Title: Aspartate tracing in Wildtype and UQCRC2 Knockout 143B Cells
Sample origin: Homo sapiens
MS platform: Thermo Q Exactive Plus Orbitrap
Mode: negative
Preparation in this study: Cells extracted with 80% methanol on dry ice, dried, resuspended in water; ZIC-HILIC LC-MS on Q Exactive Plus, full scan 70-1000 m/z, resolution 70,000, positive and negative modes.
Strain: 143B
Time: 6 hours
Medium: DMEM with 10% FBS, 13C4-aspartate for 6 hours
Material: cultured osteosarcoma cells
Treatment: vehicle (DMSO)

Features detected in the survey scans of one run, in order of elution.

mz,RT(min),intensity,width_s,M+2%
215.092,6.36,2.6e4,6,-
188.100,6.36,2.3e4,7,-
268.071,6.36,4.4e4,22,12
126.904,6.38,9.4e4,25,-
157.131,6.38,5.8e4,36,-
146.081,6.38,5.7e4,16,-
125.899,6.38,3.7e4,9,-
164.107,6.38,2.9e4,10,-
264.037,6.38,2.8e4,22,-
286.013,6.38,2.4e4,45,-
167.034,6.40,9.3e4,19,-
148.050,6.40,6.0e4,10,-
238.870,6.40,5.7e4,35,-
92.024,6.40,5.4e4,15,-
136.050,6.40,4.8e4,6,-
150.066,6.40,4.8e4,13,-
82.040,6.40,3.2e4,19,-
239.871,6.40,3.2e4,55,-
235.953,6.40,2.8e4,12,-
180.032,6.43,9.0e4,15,-
237.871,6.43,5.5e4,58,-
140.964,6.43,4.6e4,42,-
204.912,6.43,3.2e4,42,-
327.985,6.43,2.3e4,26,-
121.051,6.45,5.4e4,16,-
259.129,6.45,4.7e4,29,-
185.092,6.45,3.4e4,10,-
99.080,6.45,3.1e4,44,-
157.111,6.45,2.3e4,12,-
243.062,6.48,8.8e4,16,-
157.116,6.48,7.2e4,23,-
236.870,6.48,2.8e4,94,-
173.045,6.48,2.3e4,10,-
256.059,6.48,2.3e4,16,-
206.046,6.50,1.2e5,51,-
240.870,6.50,7.3e4,106,-
234.872,6.50,4.7e4,58,-
192.033,6.50,4.2e4,31,-
161.038,6.50,3.6e4,10,-
111.080,6.50,2.6e4,28,-
90.008,6.52,1.5e5,107,-
327.159,6.52,1.0e5,20,-
173.956,6.52,6.8e4,32,-
117.048,6.52,4.4e4,20,-
187.107,6.52,3.1e4,22,-
201.076,6.52,3.0e4,22,-
167.053,6.52,2.9e4,51,-
201.149,6.52,2.8e4,15,-
116.074,6.52,2.7e4,10,-
296.073,6.52,2.4e4,15,-
170.081,6.55,4.4e4,141,-
122.966,6.55,3.6e4,44,-
156.138,6.55,2.7e4,17,-
127.896,6.55,2.5e4,33,-
181.122,6.55,2.4e4,17,-
283.078,6.55,2.3e4,15,-
233.077,6.55,4.4e4,16,-
377.142,6.57,6.7e4,48,-
108.020,6.57,4.4e4,7,-
114.935,6.57,3.5e4,9,-
161.008,6.57,3.3e4,20,-
290.037,6.57,3.1e4,15,-
208.097,6.57,2.7e4,12,-
100.932,6.57,2.6e4,10,-
289.070,6.60,6.3e4,15,55
194.939,6.60,4.9e4,39,-
367.139,6.60,4.6e4,20,-
155.946,6.60,4.5e4,73,-
91.039,6.60,4.1e4,136,-
201.048,6.60,4.0e4,15,-
214.054,6.60,3.3e4,17,-
156.050,6.60,3.3e4,13,-
79.956,6.60,2.7e4,19,-
156.110,6.60,2.3e4,15,-
255.132,6.62,1.9e5,17,-
174.061,6.62,6.4e4,19,-
156.943,6.62,3.4e4,26,-
99.924,6.62,3.2e4,33,-
242.872,6.62,2.8e4,52,-
139.006,6.65,8.7e4,41,-
82.953,6.65,5.9e4,121,-
108.020,6.65,4.6e4,6,-
125.899,6.65,4.3e4,6,-
162.959,6.65,4.2e4,10,-
174.954,6.65,4.2e4,36,-
107.933,6.65,3.2e4,70,-
114.055,6.67,1.4e5,6,-
129.037,6.67,4.1e4,16,-
158.128,6.67,3.5e4,6,-
143.045,6.67,2.9e4,20,-
395.034,6.67,2.5e4,15,-
191.107,6.67,2.3e4,10,-
215.128,6.69,4.7e4,210,-
152.034,6.69,2.6e4,13,-
188.100,6.69,2.6e4,19,-
152.995,6.72,6.4e4,19,-
134.046,6.72,3.1e4,86,-
179.070,6.72,2.4e4,15,-
95.979,6.74,9.7e4,121,-
253.117,6.74,5.0e4,7,-
